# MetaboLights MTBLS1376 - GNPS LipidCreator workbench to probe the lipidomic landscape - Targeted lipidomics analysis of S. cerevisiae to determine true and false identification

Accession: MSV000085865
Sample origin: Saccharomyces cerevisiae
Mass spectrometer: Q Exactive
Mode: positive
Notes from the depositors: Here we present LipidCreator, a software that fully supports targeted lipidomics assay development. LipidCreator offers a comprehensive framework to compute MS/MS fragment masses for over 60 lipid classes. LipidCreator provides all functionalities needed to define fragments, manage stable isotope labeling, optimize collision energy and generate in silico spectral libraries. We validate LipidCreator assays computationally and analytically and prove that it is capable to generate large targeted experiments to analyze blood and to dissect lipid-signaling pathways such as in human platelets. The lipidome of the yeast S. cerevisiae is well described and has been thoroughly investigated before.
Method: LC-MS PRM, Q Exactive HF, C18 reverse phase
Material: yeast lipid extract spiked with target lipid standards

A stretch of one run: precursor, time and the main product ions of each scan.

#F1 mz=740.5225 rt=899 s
  peak 120.9662 / 101
  peak 164.0082 / 1000
  peak 577.5201 / 167
  peak 599.5003 / 484
  peak 697.4760 / 453
  peak 712.5432 / 74
  peak 740.5189 / 708

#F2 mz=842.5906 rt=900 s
  peak 86.0968 / 128
  peak 146.9816 / 82
  peak 659.5281 / 204
  peak 782.5145 / 120
  peak 783.5201 / 1000
  peak 842.5928 / 481

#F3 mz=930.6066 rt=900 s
  peak 211.8903 / 199
  peak 211.9036 / 997
  peak 211.9138 / 145
  peak 211.9315 / 91
  peak 211.9398 / 121
  peak 211.9479 / 75
  peak 211.9563 / 66
  peak 649.5156 / 190
  peak 773.5076 / 554
  peak 832.5825 / 1000

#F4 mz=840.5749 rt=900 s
  peak 86.0969 / 136
  peak 146.9817 / 85
  peak 657.5216 / 200
  peak 781.5135 / 1000
  peak 840.5870 / 414

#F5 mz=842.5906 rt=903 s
  peak 86.0969 / 146
  peak 146.9820 / 64
  peak 211.8993 / 855
  peak 211.9266 / 71
  peak 211.9347 / 74
  peak 211.9431 / 60
  peak 659.5286 / 187
  peak 782.5150 / 174
  peak 783.5203 / 1000
  peak 842.5944 / 566

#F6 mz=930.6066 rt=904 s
  peak 94.9677 / 53
  peak 213.0105 / 58
  peak 573.8969 / 59
  peak 649.5142 / 188
  peak 712.7719 / 73
  peak 712.8374 / 91
  peak 723.6448 / 55
  peak 773.5106 / 495
  peak 810.5892 / 65
  peak 832.5815 / 1000

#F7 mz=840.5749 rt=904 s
  peak 86.0969 / 143
  peak 146.9817 / 84
  peak 546.7880 / 48
  peak 657.5214 / 201
  peak 781.5136 / 1000
  peak 840.5873 / 454

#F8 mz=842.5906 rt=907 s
  peak 86.0969 / 71
  peak 146.9820 / 43
  peak 428.1382 / 45
  peak 644.2501 / 42
  peak 659.5261 / 221
  peak 712.7490 / 53
  peak 712.8104 / 84
  peak 782.5146 / 148
  peak 783.5203 / 1000
  peak 842.5929 / 603

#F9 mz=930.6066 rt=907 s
  peak 86.0968 / 85
  peak 201.2202 / 59
  peak 283.3313 / 60
  peak 413.0188 / 62
  peak 649.5131 / 199
  peak 670.3218 / 67
  peak 712.9138 / 120
  peak 715.1345 / 68
  peak 773.5076 / 339
  peak 832.5840 / 1000

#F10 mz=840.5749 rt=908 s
  peak 86.0969 / 141
  peak 146.9817 / 89
  peak 211.8988 / 174
  peak 546.7883 / 113
  peak 657.5215 / 229
  peak 781.5137 / 1000
  peak 840.5869 / 458

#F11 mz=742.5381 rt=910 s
  peak 528.7784 / 598
  peak 546.7883 / 1000
  peak 626.7548 / 47
  peak 712.8954 / 139

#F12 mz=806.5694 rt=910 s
  peak 65.0292 / 59
  peak 105.1104 / 42
  peak 142.9481 / 1000
  peak 164.0108 / 43
  peak 345.8581 / 42
  peak 460.0184 / 45
  peak 686.4395 / 558
  peak 712.5707 / 119
  peak 719.4590 / 197
  peak 791.2505 / 53

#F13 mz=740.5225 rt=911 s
  peak 164.0081 / 1000
  peak 280.9908 / 57
  peak 577.5190 / 95
  peak 580.5654 / 59
  peak 599.4988 / 371
  peak 663.4548 / 88
  peak 697.4775 / 293
  peak 712.5295 / 152
  peak 712.5968 / 103
  peak 740.5178 / 621

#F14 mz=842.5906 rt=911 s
  peak 86.0969 / 106
  peak 146.9820 / 63
  peak 377.4040 / 58
  peak 496.1753 / 61
  peak 522.4797 / 55
  peak 659.5306 / 214
  peak 712.5461 / 89
  peak 712.6071 / 99
  peak 783.5201 / 1000
  peak 842.5911 / 445

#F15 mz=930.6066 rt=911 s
  peak 211.8940 / 1000
  peak 211.9079 / 640
  peak 211.9167 / 324
  peak 211.9260 / 251
  peak 211.9342 / 193
  peak 211.9429 / 190
  peak 211.9511 / 101
  peak 649.5145 / 246
  peak 773.5109 / 427
  peak 832.5819 / 815

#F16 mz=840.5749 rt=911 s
  peak 86.0969 / 124
  peak 146.9817 / 86
  peak 528.7789 / 50
  peak 546.7878 / 222
  peak 657.5220 / 246
  peak 781.5140 / 1000

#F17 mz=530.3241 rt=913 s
  peak 211.8921 / 304
  peak 211.9068 / 1000
  peak 211.9179 / 170
  peak 211.9282 / 212
  peak 211.9371 / 220
  peak 211.9458 / 217
  peak 257.2115 / 368
  peak 313.2735 / 271
  peak 359.2060 / 366
  peak 495.4409 / 628

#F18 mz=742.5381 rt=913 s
  peak 164.0089 / 49
  peak 510.7678 / 124
  peak 528.7781 / 669
  peak 546.7885 / 1000
  peak 608.7453 / 58
  peak 626.7545 / 45
  peak 712.7400 / 46

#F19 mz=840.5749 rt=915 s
  peak 86.0969 / 130
  peak 146.9818 / 80
  peak 528.7786 / 82
  peak 546.7886 / 340
  peak 644.7634 / 87
  peak 657.5208 / 196
  peak 781.5137 / 1000
  peak 840.5873 / 385

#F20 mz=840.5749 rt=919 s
  peak 86.0969 / 134
  peak 146.9816 / 78
  peak 528.7781 / 79
  peak 546.7887 / 357
  peak 626.7538 / 49
  peak 644.7620 / 95
  peak 657.5210 / 256
  peak 712.6021 / 55
  peak 781.5134 / 1000

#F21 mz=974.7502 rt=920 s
  peak 184.0736 / 57
  peak 211.8999 / 1000
  peak 211.9216 / 179
  peak 211.9305 / 164
  peak 211.9391 / 148
  peak 211.9472 / 100
  peak 211.9563 / 71
  peak 757.5167 / 49
  peak 816.5848 / 133
  peak 817.5855 / 55

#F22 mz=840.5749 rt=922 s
  peak 86.0968 / 119
  peak 146.9817 / 81
  peak 528.7764 / 94
  peak 546.7884 / 442
  peak 626.7527 / 42
  peak 644.7626 / 125
  peak 657.5202 / 247
  peak 712.9163 / 49
  peak 781.5132 / 1000
  peak 840.5865 / 453

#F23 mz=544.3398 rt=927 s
  peak 52.9393 / 41
  peak 76.9325 / 41
  peak 184.0735 / 178
  peak 211.7496 / 231
  peak 211.7620 / 1000

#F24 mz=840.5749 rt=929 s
  peak 86.0968 / 124
  peak 184.0735 / 49
  peak 528.7771 / 51
  peak 546.7886 / 352
  peak 644.7645 / 90
  peak 657.5192 / 236
  peak 712.6107 / 112
  peak 781.5138 / 1000
  peak 840.5865 / 419

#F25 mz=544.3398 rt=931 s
  peak 74.0225 / 41
  peak 184.0736 / 162
  peak 211.7582 / 1000
  peak 434.7638 / 43

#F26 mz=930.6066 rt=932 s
  peak 211.8899 / 582
  peak 211.9040 / 1000
  peak 211.9135 / 285
  peak 211.9229 / 189
  peak 211.9314 / 197
  peak 211.9398 / 169
  peak 211.9480 / 97
  peak 349.7923 / 61
  peak 773.5053 / 84
  peak 832.5786 / 107

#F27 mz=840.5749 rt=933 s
  peak 86.0969 / 146
  peak 146.9820 / 69
  peak 184.0736 / 57
  peak 546.7889 / 359
  peak 644.7646 / 56
  peak 657.5208 / 240
  peak 712.7533 / 73
  peak 712.8162 / 42
  peak 781.5136 / 1000
  peak 840.5859 / 431

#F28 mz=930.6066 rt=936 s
  peak 211.9002 / 1000
  peak 211.9210 / 135
  peak 211.9299 / 140
  peak 211.9382 / 152
  peak 211.9464 / 81
  peak 832.5790 / 179

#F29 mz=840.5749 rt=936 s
  peak 86.0968 / 89
  peak 184.0733 / 78
  peak 394.2350 / 64
  peak 528.7794 / 82
  peak 546.7891 / 806
  peak 644.7624 / 244
  peak 657.5213 / 243
  peak 712.7687 / 140
  peak 781.5132 / 1000
  peak 840.5851 / 510

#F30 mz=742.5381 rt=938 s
  peak 67.9309 / 69
  peak 98.1132 / 53
  peak 163.0654 / 50
  peak 510.7632 / 84
  peak 528.7782 / 824
  peak 546.7878 / 1000
  peak 550.2201 / 56
  peak 550.2664 / 58
  peak 712.8658 / 92
  peak 712.9303 / 78

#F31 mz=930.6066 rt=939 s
  peak 211.8871 / 151
  peak 211.9011 / 1000
  peak 211.9317 / 201
  peak 482.6626 / 48
  peak 773.5084 / 53
  peak 832.5812 / 172
  peak 837.4723 / 47
  peak 911.3715 / 50

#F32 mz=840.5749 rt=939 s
  peak 184.0735 / 151
  peak 528.7788 / 261
  peak 546.7881 / 1000
  peak 626.7515 / 221
  peak 644.7645 / 282
  peak 657.5196 / 215
  peak 676.6827 / 58
  peak 712.7764 / 182
  peak 781.5136 / 789
  peak 840.5840 / 422

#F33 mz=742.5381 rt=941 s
  peak 510.7664 / 51
  peak 528.7776 / 581
  peak 546.7888 / 1000
  peak 712.8777 / 121

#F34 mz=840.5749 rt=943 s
  peak 184.0737 / 272
  peak 528.7774 / 170
  peak 544.3383 / 140
  peak 546.7887 / 1000
  peak 626.7531 / 53
  peak 644.7654 / 303
  peak 657.5207 / 62
  peak 712.7286 / 54
  peak 781.5128 / 469
  peak 840.5862 / 149

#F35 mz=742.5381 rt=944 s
  peak 528.7784 / 660
  peak 546.7882 / 1000
  peak 608.7436 / 41
  peak 644.7672 / 53
  peak 712.8770 / 150

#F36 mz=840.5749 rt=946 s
  peak 184.0733 / 448
  peak 528.7774 / 245
  peak 544.3391 / 173
  peak 546.7879 / 1000
  peak 626.7542 / 141
  peak 644.7646 / 268
  peak 657.5211 / 114
  peak 712.6021 / 84
  peak 781.5137 / 424
  peak 840.5848 / 158

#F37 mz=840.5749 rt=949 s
  peak 184.0733 / 399
  peak 211.8919 / 215
  peak 211.9102 / 260
  peak 211.9358 / 250
  peak 211.9458 / 188
  peak 528.7772 / 225
  peak 544.3403 / 180
  peak 546.7885 / 1000
  peak 644.7643 / 175
  peak 781.5117 / 277

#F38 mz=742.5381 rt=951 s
  peak 386.3267 / 43
  peak 488.3422 / 40
  peak 510.7691 / 54
  peak 528.7780 / 757
  peak 546.7880 / 1000
  peak 712.8677 / 108
  peak 724.5842 / 43

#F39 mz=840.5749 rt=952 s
  peak 184.0733 / 295
  peak 528.7793 / 186
  peak 544.3394 / 149
  peak 546.7880 / 1000
  peak 626.7531 / 54
  peak 644.7638 / 350
  peak 657.5207 / 79
  peak 712.5684 / 54
  peak 781.5133 / 312
  peak 840.5848 / 172

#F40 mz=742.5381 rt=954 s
  peak 510.7683 / 50
  peak 528.7783 / 699
  peak 546.7881 / 1000
  peak 712.7639 / 77

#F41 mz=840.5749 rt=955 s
  peak 184.0735 / 234
  peak 528.7780 / 203
  peak 544.3378 / 98
  peak 546.7879 / 1000
  peak 626.7551 / 136
  peak 644.7627 / 209
  peak 657.5225 / 60
  peak 711.9673 / 75
  peak 781.5154 / 278

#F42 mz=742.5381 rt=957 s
  peak 506.7975 / 41
  peak 528.7783 / 754
  peak 546.7881 / 1000
  peak 608.7391 / 52
  peak 706.5806 / 50
  peak 712.8903 / 81

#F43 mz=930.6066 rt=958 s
  peak 211.8744 / 76
  peak 211.8879 / 319
  peak 211.9052 / 1000
  peak 211.9200 / 347
  peak 211.9328 / 669
  peak 211.9426 / 636
  peak 211.9527 / 259
  peak 211.9655 / 73
  peak 773.5031 / 88
  peak 893.0156 / 72

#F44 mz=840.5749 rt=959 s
  peak 184.0736 / 177
  peak 525.7392 / 41
  peak 528.7780 / 252
  peak 546.7878 / 1000
  peak 626.7521 / 62
  peak 644.7644 / 277
  peak 657.5206 / 50
  peak 712.7376 / 126
  peak 781.5132 / 350
  peak 840.5865 / 62

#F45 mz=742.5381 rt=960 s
  peak 73.9194 / 46
  peak 194.7733 / 42
  peak 259.9897 / 44
  peak 510.7667 / 43
  peak 528.7780 / 748
  peak 546.7880 / 1000
  peak 608.7424 / 44
  peak 706.5790 / 89
  peak 712.8696 / 51
  peak 712.9319 / 95

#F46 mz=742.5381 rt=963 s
  peak 70.9249 / 75
  peak 123.8811 / 62
  peak 347.2783 / 62
  peak 528.7771 / 546
  peak 546.7877 / 1000
  peak 665.1544 / 65
  peak 693.4902 / 69
  peak 706.5800 / 304
  peak 712.8229 / 104
  peak 712.8899 / 127

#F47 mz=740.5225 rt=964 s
  peak 66.0382 / 70
  peak 164.0087 / 78
  peak 211.8933 / 1000
  peak 211.9073 / 808
  peak 211.9415 / 196
  peak 290.0617 / 61
  peak 480.0494 / 68
  peak 669.4821 / 63

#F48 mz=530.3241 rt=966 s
  peak 211.8938 / 419
  peak 211.9077 / 1000
  peak 211.9185 / 206
  peak 211.9343 / 159
  peak 211.9429 / 148
  peak 211.9511 / 100
  peak 257.2115 / 186
  peak 359.2056 / 380
  peak 485.3446 / 107
  peak 495.4385 / 322

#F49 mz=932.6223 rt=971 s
  peak 142.9481 / 1000
  peak 221.9872 / 47
  peak 526.1864 / 47
  peak 570.8770 / 57
  peak 616.4982 / 301
  peak 626.0577 / 47
  peak 712.9600 / 172
  peak 713.0215 / 55
  peak 720.6732 / 51
  peak 759.7496 / 51

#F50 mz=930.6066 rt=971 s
  peak 211.8894 / 219
  peak 211.9028 / 1000
  peak 211.9303 / 131
  peak 211.9388 / 95
  peak 211.9468 / 76
  peak 211.9552 / 60
  peak 338.3428 / 67
  peak 810.5961 / 47
  peak 856.3378 / 47
  peak 912.0574 / 46

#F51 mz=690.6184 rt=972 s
  peak 211.8967 / 1000
  peak 211.9099 / 212
  peak 211.9181 / 220
  peak 211.9268 / 146
  peak 211.9353 / 148
  peak 211.9436 / 128
  peak 211.9519 / 62
  peak 549.4865 / 248
  peak 575.5055 / 294
  peak 642.3763 / 47

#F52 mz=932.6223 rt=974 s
  peak 70.9257 / 44
  peak 70.9278 / 64
  peak 142.9481 / 1000
  peak 324.7269 / 52
  peak 616.5009 / 288
  peak 713.1816 / 198
  peak 717.3847 / 42
  peak 800.1333 / 46
  peak 812.6008 / 65

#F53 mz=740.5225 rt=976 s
  peak 184.9381 / 53
  peak 211.8964 / 1000
  peak 211.9104 / 527
  peak 211.9193 / 306
  peak 211.9286 / 253
  peak 211.9373 / 221
  peak 211.9458 / 188
  peak 211.9543 / 99
  peak 406.4153 / 55
  peak 722.2448 / 61

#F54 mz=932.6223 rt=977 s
  peak 125.0388 / 66
  peak 142.9481 / 1000
  peak 406.2223 / 63
  peak 616.4996 / 330
  peak 712.9263 / 178
  peak 768.8752 / 63
  peak 775.5786 / 68
  peak 778.8615 / 67
  peak 812.6042 / 114
  peak 823.5846 / 66

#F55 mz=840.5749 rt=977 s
  peak 86.0969 / 55
  peak 184.0733 / 864
  peak 185.0768 / 167
  peak 528.7775 / 241
  peak 546.7879 / 1000
  peak 626.7535 / 140
  peak 644.7670 / 266
  peak 657.5214 / 64
  peak 712.6084 / 169
  peak 781.5102 / 236

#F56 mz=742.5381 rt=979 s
  peak 62.8911 / 51
  peak 104.9341 / 51
  peak 120.9303 / 55
  peak 143.9615 / 56
  peak 220.1400 / 53
  peak 510.7683 / 52
  peak 528.7788 / 886
  peak 546.7878 / 1000
  peak 608.7426 / 52
  peak 712.7624 / 76

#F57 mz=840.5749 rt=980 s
  peak 184.0733 / 705
  peak 185.0772 / 167
  peak 186.0777 / 43
  peak 528.7770 / 248
  peak 546.7885 / 1000
  peak 626.7548 / 149
  peak 644.7632 / 266
  peak 711.7575 / 133
  peak 781.5105 / 126
  peak 840.5624 / 51

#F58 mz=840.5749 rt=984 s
  peak 184.0734 / 524
  peak 185.0768 / 63
  peak 528.7760 / 188
  peak 546.7882 / 1000
  peak 626.7534 / 43
  peak 644.7660 / 217
  peak 712.7286 / 116
  peak 781.5123 / 154

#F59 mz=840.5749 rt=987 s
  peak 184.0733 / 342
  peak 528.7778 / 153
  peak 546.7880 / 1000
  peak 626.7533 / 97
  peak 644.7642 / 178
  peak 712.5612 / 82
  peak 781.5120 / 118

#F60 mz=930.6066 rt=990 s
  peak 70.9061 / 41
  peak 627.5299 / 125
  peak 712.8914 / 44
  peak 712.9496 / 42
  peak 751.5251 / 337
  peak 810.5183 / 63
  peak 810.5974 / 1000
